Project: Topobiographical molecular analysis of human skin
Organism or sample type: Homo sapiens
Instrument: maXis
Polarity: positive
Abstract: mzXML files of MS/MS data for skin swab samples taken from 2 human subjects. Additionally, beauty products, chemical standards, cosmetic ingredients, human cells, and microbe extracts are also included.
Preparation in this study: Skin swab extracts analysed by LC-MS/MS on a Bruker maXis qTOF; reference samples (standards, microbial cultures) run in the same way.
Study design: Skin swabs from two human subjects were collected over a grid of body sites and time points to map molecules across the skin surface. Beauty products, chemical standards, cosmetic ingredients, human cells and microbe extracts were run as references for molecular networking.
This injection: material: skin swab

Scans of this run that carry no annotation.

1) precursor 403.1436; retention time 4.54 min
403.1396 (1.000)
401.1253 (0.201)
373.0878 (0.099)
357.0610 (0.083)
330.0748 (0.068)
329.0625 (0.073)
301.0666 (0.068)
287.0552 (0.122)
283.0600 (0.091)
269.0410 (0.089)

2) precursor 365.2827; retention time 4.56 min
365.2782 (1.000)
363.2682 (0.071)
349.2735 (0.050)
321.1673 (0.045)
307.2710 (0.169)
262.2117 (0.192)
155.0069 (0.047)
145.0628 (0.045)
126.0554 (0.069)
123.0806 (0.045)

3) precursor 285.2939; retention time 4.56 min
270.2816 (0.366)
251.2004 (0.479)
241.2387 (0.591)
240.2325 (1.000)
218.1041 (0.366)
209.1286 (0.324)
200.1420 (0.324)
155.9713 (0.352)
121.0969 (0.352)
106.0850 (0.310)

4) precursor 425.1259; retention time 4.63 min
425.1212 (1.000)
423.2444 (0.050)
410.1007 (0.160)
409.2354 (0.039)
395.0775 (0.097)
330.1942 (0.035)
293.1324 (0.048)
269.1169 (0.035)
175.0730 (0.035)
95.0642 (0.037)

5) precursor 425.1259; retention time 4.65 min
425.1211 (1.000)
410.2051 (0.080)
410.0983 (0.167)
396.0864 (0.080)
395.0735 (0.138)
384.1452 (0.102)
325.1557 (0.080)
309.1637 (0.105)
209.1527 (0.084)
127.0356 (0.084)

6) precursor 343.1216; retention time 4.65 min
343.1192 (1.000)
328.0953 (0.110)
285.0755 (0.112)
282.0871 (0.120)
253.0874 (0.099)
240.2346 (0.127)
239.0709 (0.144)
193.0198 (0.139)
163.0736 (0.129)
153.0189 (0.112)

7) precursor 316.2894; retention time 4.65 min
314.1793 (0.115)
289.1802 (0.092)
280.2624 (1.000)
251.2591 (0.096)
250.2484 (0.142)
242.1637 (0.088)
227.0403 (0.103)
149.0611 (0.199)
122.1141 (0.096)
105.0328 (0.172)

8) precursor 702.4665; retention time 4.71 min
410.1634 (0.085)
409.1579 (0.070)
318.2834 (0.092)
317.2849 (0.384)
316.2830 (1.000)
299.2683 (0.067)
298.2737 (0.122)
280.2646 (0.349)
262.2546 (0.077)
250.2520 (0.077)

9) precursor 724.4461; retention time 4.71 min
721.3646 (0.102)
645.1865 (0.072)
534.1633 (0.079)
410.1656 (0.296)
409.1620 (1.000)
393.2703 (0.069)
334.0020 (0.069)
307.0246 (0.076)
287.0273 (0.089)
171.0921 (0.076)

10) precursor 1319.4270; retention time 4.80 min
889.2747 (0.135)
888.2745 (0.368)
887.2737 (0.448)
885.2386 (0.071)
457.1377 (0.071)
456.1360 (0.280)
455.1296 (1.000)
453.1186 (0.159)
440.1064 (0.217)
425.0853 (0.169)

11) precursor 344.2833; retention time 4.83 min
344.2798 (1.000)
341.2752 (0.093)
285.2036 (0.314)
285.1385 (0.089)
269.0580 (0.093)
240.2306 (0.101)
195.1138 (0.097)
169.1238 (0.097)
163.0753 (0.202)
112.0506 (0.101)

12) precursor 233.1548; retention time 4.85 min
233.1512 (1.000)
231.2487 (0.184)
231.1779 (0.081)
219.1327 (0.078)
215.9277 (0.081)
206.0975 (0.078)
189.1613 (0.074)
169.9962 (0.074)
147.0809 (0.074)
140.0611 (0.071)

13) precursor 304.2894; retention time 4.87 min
287.2778 (0.222)
287.2118 (0.148)
286.2752 (1.000)
283.1501 (0.154)
271.1297 (0.160)
268.2665 (0.228)
140.0001 (0.148)
135.1175 (0.235)
121.1020 (0.154)
105.0686 (0.142)

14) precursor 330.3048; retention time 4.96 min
295.2814 (0.268)
294.2790 (1.000)
292.2626 (0.104)
275.1992 (0.107)
264.2686 (0.271)
257.1912 (0.097)
253.1926 (0.100)
228.2327 (0.114)
149.0593 (0.371)
105.0343 (0.214)

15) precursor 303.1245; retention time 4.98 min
303.1215 (1.000)
295.1615 (0.106)
287.2044 (0.145)
267.1967 (0.089)
259.2054 (0.089)
229.1003 (0.098)
207.2068 (0.094)
126.0629 (0.094)
111.0785 (0.085)
105.0667 (0.098)

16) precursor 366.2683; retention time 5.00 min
351.2676 (0.039)
350.2465 (0.044)
349.2551 (0.222)
348.2534 (1.000)
210.1129 (0.061)
190.0950 (0.039)
189.1122 (0.038)
177.0223 (0.038)
166.1200 (0.042)
157.0980 (0.053)

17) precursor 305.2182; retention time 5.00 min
303.1245 (0.145)
289.2014 (0.110)
288.2083 (0.297)
287.2041 (1.000)
259.2060 (0.093)
235.8689 (0.079)
209.1859 (0.110)
195.1416 (0.079)
162.1351 (0.090)
109.1008 (0.079)

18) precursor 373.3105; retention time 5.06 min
371.2969 (0.098)
255.2509 (0.220)
254.2479 (1.000)
245.2367 (0.054)
181.1247 (0.061)
165.1298 (0.057)
149.0632 (0.057)
137.1331 (0.061)
117.0745 (0.052)
95.0815 (0.054)

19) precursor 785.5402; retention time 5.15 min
437.1928 (0.044)
372.3293 (0.240)
371.3272 (0.987)
270.2690 (0.034)
269.2667 (0.150)
268.2637 (1.000)
211.2070 (0.033)

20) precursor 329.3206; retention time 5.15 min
329.3168 (0.178)
284.1110 (0.064)
269.2638 (0.237)
268.2638 (1.000)
265.2270 (0.064)
221.1564 (0.067)
205.1512 (0.061)
123.1290 (0.064)
106.0471 (0.092)
95.0834 (0.061)

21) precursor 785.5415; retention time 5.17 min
438.1971 (0.043)
437.1918 (0.059)
372.3305 (0.217)
371.3267 (1.000)
362.2288 (0.038)
330.1472 (0.033)
270.2751 (0.040)
269.2667 (0.149)
268.3071 (0.043)
268.2636 (0.786)

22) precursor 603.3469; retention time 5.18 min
585.3270 (0.457)
568.3206 (0.177)
567.3156 (0.426)
549.3033 (0.137)
416.2339 (0.351)
415.2326 (1.000)
397.2232 (0.354)
227.1284 (0.524)
125.0956 (0.202)
97.1003 (0.133)

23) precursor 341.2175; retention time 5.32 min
339.2499 (0.776)
305.2331 (0.388)
229.0940 (0.388)
171.1085 (0.597)
163.0757 (1.000)
155.1078 (0.568)
135.0042 (0.358)
125.0958 (0.642)
105.0360 (0.388)
95.0486 (0.373)

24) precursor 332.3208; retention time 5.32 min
313.2244 (0.079)
296.2913 (0.070)
290.1141 (0.059)
289.0382 (0.059)
278.2138 (0.059)
150.0631 (0.120)
149.0607 (1.000)
142.9774 (0.068)
120.0650 (0.075)
105.0342 (0.290)

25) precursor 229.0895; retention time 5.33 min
229.0864 (1.000)
182.9623 (0.067)
181.9499 (0.084)
152.0454 (0.105)
151.0392 (0.358)
127.1133 (0.065)
119.0295 (0.059)
105.0351 (0.137)
97.0673 (0.062)
91.0617 (0.059)

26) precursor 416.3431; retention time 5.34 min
414.3169 (0.667)
379.2822 (0.641)
300.0866 (0.692)
283.0328 (0.820)
259.1301 (0.615)
221.1891 (0.615)
188.1512 (0.564)
149.0601 (0.872)
119.0856 (1.000)
105.0372 (0.615)

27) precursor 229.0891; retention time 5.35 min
229.0861 (1.000)
197.0114 (0.113)
151.1158 (0.085)
151.0393 (0.304)
139.0561 (0.085)
109.0989 (0.092)
108.0210 (0.126)
105.0335 (0.338)
103.0750 (0.096)
95.0513 (0.133)

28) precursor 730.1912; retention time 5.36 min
435.0764 (0.165)
434.0750 (0.765)
417.0699 (0.145)
416.0647 (1.000)
337.1064 (0.141)
270.0637 (0.128)
197.0141 (0.145)
160.9928 (0.269)
149.0600 (0.368)
105.0341 (0.194)

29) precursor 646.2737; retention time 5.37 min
337.1054 (1.000)
332.1494 (0.055)
316.1241 (0.035)
315.1228 (0.155)
150.0634 (0.036)
149.0601 (0.358)
105.0335 (0.037)

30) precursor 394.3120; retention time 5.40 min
394.3074 (1.000)
378.2415 (0.081)
349.2625 (0.075)
275.1616 (0.075)
242.0062 (0.075)
235.1339 (0.084)
156.0773 (0.118)
123.0387 (0.097)
115.0080 (0.072)
110.0710 (0.184)
